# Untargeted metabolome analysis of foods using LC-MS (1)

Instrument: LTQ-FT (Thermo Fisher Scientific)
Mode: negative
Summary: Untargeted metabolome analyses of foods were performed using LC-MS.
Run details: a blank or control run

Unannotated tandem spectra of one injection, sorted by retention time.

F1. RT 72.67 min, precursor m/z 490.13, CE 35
(238.00,2)
(259.81,2)
(415.43,2)
(443.98,5)
(452.18,5)
(454.20,100)
(455.24,6)
(458.63,3)
(471.21,2)
(472.18,3)

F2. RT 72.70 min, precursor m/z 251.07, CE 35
(206.08,4)
(207.13,15)
(208.08,5)
(209.13,3)
(214.94,5)
(221.65,3)
(222.59,9)
(223.25,3)
(233.15,7)
(251.17,100)

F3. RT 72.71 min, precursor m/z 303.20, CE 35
(285.19,100)
(287.20,2)

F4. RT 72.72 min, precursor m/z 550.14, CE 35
(166.81,10)
(201.90,20)
(219.88,65)
(335.60,8)
(454.29,100)
(503.47,11)
(504.18,9)
(514.22,93)
(531.44,10)
(532.48,7)

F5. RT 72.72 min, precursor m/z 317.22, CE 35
(273.20,2)
(281.08,1)
(299.24,100)
(301.27,3)

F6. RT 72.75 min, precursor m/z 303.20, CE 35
(285.21,100)
(287.30,2)

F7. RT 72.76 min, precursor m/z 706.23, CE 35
(439.24,4)
(453.39,11)
(454.21,100)
(455.33,42)
(456.41,3)
(621.91,4)
(638.38,6)
(670.38,32)
(687.12,4)
(689.39,5)

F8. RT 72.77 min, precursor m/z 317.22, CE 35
(221.61,1)
(249.20,1)
(270.99,3)
(273.02,2)
(281.31,2)
(299.22,100)
(301.22,5)

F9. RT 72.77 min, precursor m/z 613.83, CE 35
(370.20,100)
(469.45,61)
(545.14,69)
(551.59,40)
(559.93,48)
(566.96,95)
(575.33,42)
(577.21,68)
(578.08,61)
(596.63,48)

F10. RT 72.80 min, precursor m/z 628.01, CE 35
(251.19,3)
(374.98,1)
(377.06,100)

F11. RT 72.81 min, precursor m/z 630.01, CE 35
(251.08,1)
(377.04,27)
(378.12,47)
(379.01,100)
(611.88,1)

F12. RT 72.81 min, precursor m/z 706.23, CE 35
(200.86,2)
(419.61,2)
(452.34,2)
(454.20,100)
(455.37,38)
(557.95,3)
(591.93,1)
(630.51,1)
(660.25,3)
(670.38,46)

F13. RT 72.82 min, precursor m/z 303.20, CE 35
(285.21,100)
(287.14,4)

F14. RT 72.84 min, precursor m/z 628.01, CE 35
(251.17,1)
(375.09,2)
(377.03,100)

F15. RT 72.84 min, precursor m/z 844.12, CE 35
(593.11,100)

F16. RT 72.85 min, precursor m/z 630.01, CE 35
(251.20,2)
(377.03,22)
(378.05,29)
(379.03,100)

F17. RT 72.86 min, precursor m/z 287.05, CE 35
(242.26,2)
(251.12,100)
(268.41,2)
(269.29,5)

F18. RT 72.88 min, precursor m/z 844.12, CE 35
(591.13,1)
(593.11,100)
(593.85,1)

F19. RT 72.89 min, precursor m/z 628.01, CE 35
(251.28,2)
(375.15,1)
(377.06,100)

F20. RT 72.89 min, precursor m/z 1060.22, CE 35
(809.18,100)

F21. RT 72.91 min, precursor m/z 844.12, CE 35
(593.14,100)
(594.14,31)

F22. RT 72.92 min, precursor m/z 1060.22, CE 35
(807.20,1)
(808.61,8)
(809.26,100)

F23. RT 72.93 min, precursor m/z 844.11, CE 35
(591.14,1)
(593.09,100)

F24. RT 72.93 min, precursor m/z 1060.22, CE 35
(809.25,100)
(810.24,65)

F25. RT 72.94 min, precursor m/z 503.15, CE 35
(251.09,100)
(357.14,1)
(457.31,3)
(458.44,2)
(459.13,1)
(484.25,2)
(485.15,1)

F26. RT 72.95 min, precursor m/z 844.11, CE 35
(593.15,100)
(594.14,36)

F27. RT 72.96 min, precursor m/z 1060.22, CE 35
(807.40,1)
(809.18,100)

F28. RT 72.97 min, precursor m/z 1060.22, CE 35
(809.23,100)
(810.24,72)

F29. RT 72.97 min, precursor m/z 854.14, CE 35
(558.17,42)
(559.19,29)
(602.49,7)
(603.10,66)
(809.20,100)
(810.07,3)

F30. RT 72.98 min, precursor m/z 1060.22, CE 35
(809.44,49)
(810.27,100)
(811.20,40)

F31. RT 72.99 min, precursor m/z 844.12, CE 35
(593.16,100)
(594.12,32)

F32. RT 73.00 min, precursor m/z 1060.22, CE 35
(809.24,100)
(810.21,50)

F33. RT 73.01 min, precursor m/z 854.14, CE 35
(558.16,41)
(559.15,35)
(601.17,1)
(603.03,75)
(809.18,100)
(810.22,4)

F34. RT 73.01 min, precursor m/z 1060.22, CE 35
(809.42,47)
(810.29,100)
(811.19,43)

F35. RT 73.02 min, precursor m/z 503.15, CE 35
(251.11,100)
(252.12,94)
(377.64,7)
(381.46,4)
(430.02,8)
(436.24,4)
(457.20,5)
(458.17,14)
(459.71,5)
(468.04,19)

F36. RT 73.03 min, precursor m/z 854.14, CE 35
(558.19,47)
(559.21,48)
(560.20,12)
(603.07,91)
(604.09,29)
(809.22,100)
(810.24,54)
(811.21,2)

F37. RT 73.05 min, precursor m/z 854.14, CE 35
(558.15,42)
(559.17,34)
(601.19,2)
(603.13,79)
(808.56,8)
(809.26,100)
(810.19,3)

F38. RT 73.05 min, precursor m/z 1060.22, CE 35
(809.23,32)
(810.24,100)
(811.21,56)

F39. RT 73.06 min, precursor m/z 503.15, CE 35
(251.12,69)
(252.20,100)
(357.22,3)
(380.33,4)
(426.22,3)
(435.82,6)
(457.19,5)
(468.26,9)
(474.22,3)
(485.46,7)

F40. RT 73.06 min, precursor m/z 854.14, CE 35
(558.17,47)
(559.19,45)
(560.28,14)
(603.11,88)
(604.11,27)
(809.23,100)
(810.24,60)
(811.18,2)

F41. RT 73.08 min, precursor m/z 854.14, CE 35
(558.18,46)
(559.19,52)
(560.29,13)
(603.14,96)
(604.15,30)
(809.21,100)
(810.24,60)
(811.23,2)

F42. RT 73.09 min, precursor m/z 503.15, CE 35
(251.18,100)
(252.20,89)
(307.86,8)
(356.30,10)
(357.06,8)
(415.32,7)
(435.97,11)
(457.51,11)
(459.61,8)
(460.25,18)

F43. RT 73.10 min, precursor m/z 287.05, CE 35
(251.09,100)
(269.22,4)

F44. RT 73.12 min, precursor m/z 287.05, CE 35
(251.08,100)
(269.22,3)

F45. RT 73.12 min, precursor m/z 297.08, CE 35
(183.01,32)
(184.08,22)
(197.15,24)
(225.30,15)
(227.11,18)
(235.18,20)
(251.06,31)
(253.35,100)
(261.85,11)
(279.21,85)

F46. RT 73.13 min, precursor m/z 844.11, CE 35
(593.21,47)
(594.17,100)
(595.12,100)

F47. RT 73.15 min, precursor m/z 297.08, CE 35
(183.15,36)
(211.25,9)
(233.50,10)
(235.45,9)
(251.14,13)
(252.26,11)
(253.19,100)
(278.13,8)
(279.19,62)
(281.26,12)

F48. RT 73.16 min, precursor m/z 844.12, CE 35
(593.19,42)
(594.20,100)
(595.19,88)

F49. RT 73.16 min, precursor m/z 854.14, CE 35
(558.29,17)
(559.23,38)
(560.23,26)
(561.22,6)
(603.23,31)
(604.11,60)
(605.11,13)
(810.20,100)
(811.23,40)
(812.36,1)

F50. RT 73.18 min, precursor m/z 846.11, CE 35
(593.19,47)
(594.19,100)
(595.14,94)

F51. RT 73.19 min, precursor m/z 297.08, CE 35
(183.05,41)
(199.10,12)
(225.08,16)
(235.20,22)
(239.08,12)
(251.05,36)
(252.26,22)
(253.26,100)
(279.31,49)
(281.31,10)

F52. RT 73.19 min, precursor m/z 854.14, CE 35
(558.13,19)
(559.22,44)
(560.23,38)
(561.18,6)
(603.09,29)
(604.11,72)
(605.17,20)
(810.16,100)
(811.18,54)
(812.16,1)

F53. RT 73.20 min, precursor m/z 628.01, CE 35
(251.15,1)
(377.01,30)
(378.15,41)
(379.01,100)

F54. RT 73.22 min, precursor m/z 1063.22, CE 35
(809.37,17)
(810.38,63)
(811.28,100)
(812.23,72)

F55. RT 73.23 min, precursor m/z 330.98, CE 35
(181.11,8)
(215.04,4)
(234.94,10)
(269.09,6)
(286.90,4)
(292.43,4)
(295.34,5)
(312.28,14)
(313.25,100)
(331.07,5)

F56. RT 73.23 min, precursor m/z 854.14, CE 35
(558.16,18)
(559.14,44)
(560.18,34)
(561.34,5)
(603.11,29)
(604.10,58)
(605.18,14)
(810.15,100)
(811.24,41)
(812.39,1)

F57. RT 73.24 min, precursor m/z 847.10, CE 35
(593.16,5)
(594.39,23)
(595.20,100)
(596.17,29)

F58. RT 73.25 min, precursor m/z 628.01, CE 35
(251.22,2)
(375.10,1)
(377.01,100)

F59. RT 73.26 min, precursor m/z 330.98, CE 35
(181.06,8)
(235.05,8)
(285.24,5)
(286.79,10)
(294.24,8)
(295.18,10)
(312.35,18)
(313.28,100)
(315.42,7)
(331.10,5)

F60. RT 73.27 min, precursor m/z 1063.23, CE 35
(809.32,10)
(810.26,41)
(811.21,100)
(812.18,47)
(812.84,1)

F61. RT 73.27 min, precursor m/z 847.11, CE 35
(593.16,5)
(594.31,20)
(595.14,100)
(596.19,34)

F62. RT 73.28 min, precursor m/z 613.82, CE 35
(252.27,39)
(362.10,24)
(363.00,34)
(447.17,33)
(545.27,34)
(555.31,42)
(567.04,25)
(569.21,100)
(570.15,77)
(595.22,39)

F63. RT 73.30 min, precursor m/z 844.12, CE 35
(591.16,1)
(593.12,100)

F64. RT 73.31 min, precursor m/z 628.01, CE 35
(251.16,2)
(375.15,1)
(377.01,100)

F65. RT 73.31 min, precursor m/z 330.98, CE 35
(180.91,9)
(234.96,5)
(237.04,4)
(269.17,5)
(285.23,4)
(286.62,5)
(295.22,5)
(312.63,13)
(313.37,100)
(314.26,4)

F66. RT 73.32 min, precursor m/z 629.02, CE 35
(377.01,100)
(378.03,18)
(379.06,1)

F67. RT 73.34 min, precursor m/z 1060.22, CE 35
(807.46,1)
(809.17,100)

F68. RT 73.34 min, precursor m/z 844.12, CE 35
(591.21,1)
(593.13,100)

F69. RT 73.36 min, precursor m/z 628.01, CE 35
(251.19,1)
(376.99,100)

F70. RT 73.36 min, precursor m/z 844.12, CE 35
(593.17,100)
(594.16,35)

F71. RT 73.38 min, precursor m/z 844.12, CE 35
(591.20,2)
(593.12,100)

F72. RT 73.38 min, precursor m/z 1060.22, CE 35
(809.18,100)

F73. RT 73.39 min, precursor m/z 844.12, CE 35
(593.13,100)
(594.12,38)

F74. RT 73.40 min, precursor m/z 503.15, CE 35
(251.12,100)
(355.34,11)
(356.18,33)
(357.20,10)
(457.04,17)
(459.63,4)
(460.26,4)
(468.27,4)
(484.49,3)
(485.50,8)

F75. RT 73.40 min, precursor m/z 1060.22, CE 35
(809.20,60)
(810.32,100)

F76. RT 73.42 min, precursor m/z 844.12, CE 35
(593.16,100)
(594.25,45)

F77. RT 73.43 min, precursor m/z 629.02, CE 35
(377.04,100)
(378.11,19)

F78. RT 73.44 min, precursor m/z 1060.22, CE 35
(809.16,100)
(809.98,2)

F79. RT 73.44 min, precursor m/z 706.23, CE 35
(201.04,2)
(453.63,9)
(454.30,100)
(455.28,37)
(570.58,1)
(619.52,1)
(660.22,1)
(669.23,3)
(670.28,28)
(688.41,2)

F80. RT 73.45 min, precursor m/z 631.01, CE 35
(251.28,1)
(252.13,1)
(377.14,3)
(378.92,100)
(380.09,66)
(495.03,1)
(548.33,1)
(584.52,1)
(612.65,1)
(614.20,1)

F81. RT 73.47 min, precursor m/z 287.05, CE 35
(225.16,1)
(227.14,2)
(242.24,3)
(243.26,2)
(251.11,100)
(268.15,2)
(269.21,8)
(271.17,2)

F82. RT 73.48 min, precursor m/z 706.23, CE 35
(453.16,9)
(454.23,100)
(455.29,43)
(637.90,2)
(644.18,2)
(660.08,7)
(670.36,48)
(671.08,2)
(688.60,3)
(689.52,1)

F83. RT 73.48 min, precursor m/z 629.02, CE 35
(377.02,100)
(378.10,35)
(379.03,2)
(589.86,1)
(611.88,2)

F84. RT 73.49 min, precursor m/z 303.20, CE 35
(285.24,100)
(287.24,3)

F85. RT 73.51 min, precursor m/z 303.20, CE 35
(285.22,100)
(287.33,2)

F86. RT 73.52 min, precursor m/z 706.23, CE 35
(200.82,4)
(453.10,4)
(454.21,100)
(455.32,37)
(610.41,2)
(647.80,2)
(659.98,2)
(669.71,4)
(670.33,27)
(688.22,4)

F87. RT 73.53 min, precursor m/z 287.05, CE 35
(227.37,2)
(229.10,1)
(242.45,4)
(251.14,100)
(268.14,3)
(269.19,13)
(271.31,1)

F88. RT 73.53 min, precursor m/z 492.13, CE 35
(200.89,3)
(391.29,5)
(404.00,4)
(445.29,4)
(448.00,4)
(454.22,49)
(455.54,33)
(456.25,100)
(457.39,6)
(474.56,5)

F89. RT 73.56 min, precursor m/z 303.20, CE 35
(285.23,100)
(287.25,2)

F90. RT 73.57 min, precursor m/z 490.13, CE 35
(327.23,2)
(342.95,2)
(443.26,7)
(445.60,3)
(452.26,2)
(453.68,17)
(454.33,100)
(455.53,2)
(472.04,2)
(480.38,2)

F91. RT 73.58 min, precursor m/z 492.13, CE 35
(445.33,6)
(446.43,4)
(447.33,3)
(448.47,5)
(449.40,3)
(454.27,50)
(455.40,16)
(456.26,100)
(457.61,2)
(474.26,2)

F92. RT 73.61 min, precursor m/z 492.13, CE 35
(417.83,2)
(421.26,2)
(445.55,4)
(447.82,3)
(454.28,42)
(455.27,26)
(456.20,100)
(457.25,3)
(473.49,4)
(474.29,6)

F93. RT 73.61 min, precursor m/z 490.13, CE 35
(295.35,2)
(432.19,2)
(444.30,4)
(447.56,1)
(452.34,5)
(454.21,100)
(455.30,3)
(460.29,2)
(472.28,4)
(473.41,1)

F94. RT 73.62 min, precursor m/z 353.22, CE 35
(241.18,3)
(251.29,4)
(257.19,5)
(259.25,12)
(285.25,4)
(307.08,4)
(309.07,12)
(317.25,5)
(335.23,100)
(337.25,25)

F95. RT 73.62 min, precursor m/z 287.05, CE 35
(207.25,4)
(241.35,3)
(242.29,11)
(243.10,3)
(249.04,2)
(251.11,100)
(268.16,7)
(269.18,28)
(270.22,3)
(271.36,2)

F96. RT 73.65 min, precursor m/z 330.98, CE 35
(251.51,8)
(269.28,7)
(270.38,6)
(285.04,15)
(286.45,5)
(287.15,10)
(293.26,6)
(312.78,64)
(313.39,100)
(315.34,5)

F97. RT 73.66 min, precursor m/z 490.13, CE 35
(334.24,2)
(342.91,2)
(360.48,2)
(443.41,2)
(444.44,3)
(445.38,4)
(451.72,2)
(452.40,3)
(454.18,100)
(455.22,3)

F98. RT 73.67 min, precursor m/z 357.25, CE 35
(201.18,3)
(243.18,3)
(285.39,7)
(297.33,3)
(299.37,5)
(310.83,3)
(313.07,4)
(323.28,12)
(339.27,100)
(341.31,15)

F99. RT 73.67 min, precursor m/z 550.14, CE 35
(201.76,33)
(219.94,98)
(428.67,10)
(454.32,100)
(478.43,13)
(491.94,9)
(512.15,13)
(514.18,87)
(515.39,10)
(532.05,16)

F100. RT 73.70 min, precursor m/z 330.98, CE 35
(180.99,6)
(270.20,8)
(271.20,4)
(285.35,5)
(295.43,7)
(303.09,4)
(307.99,4)
(312.64,26)
(313.41,100)
(315.36,5)
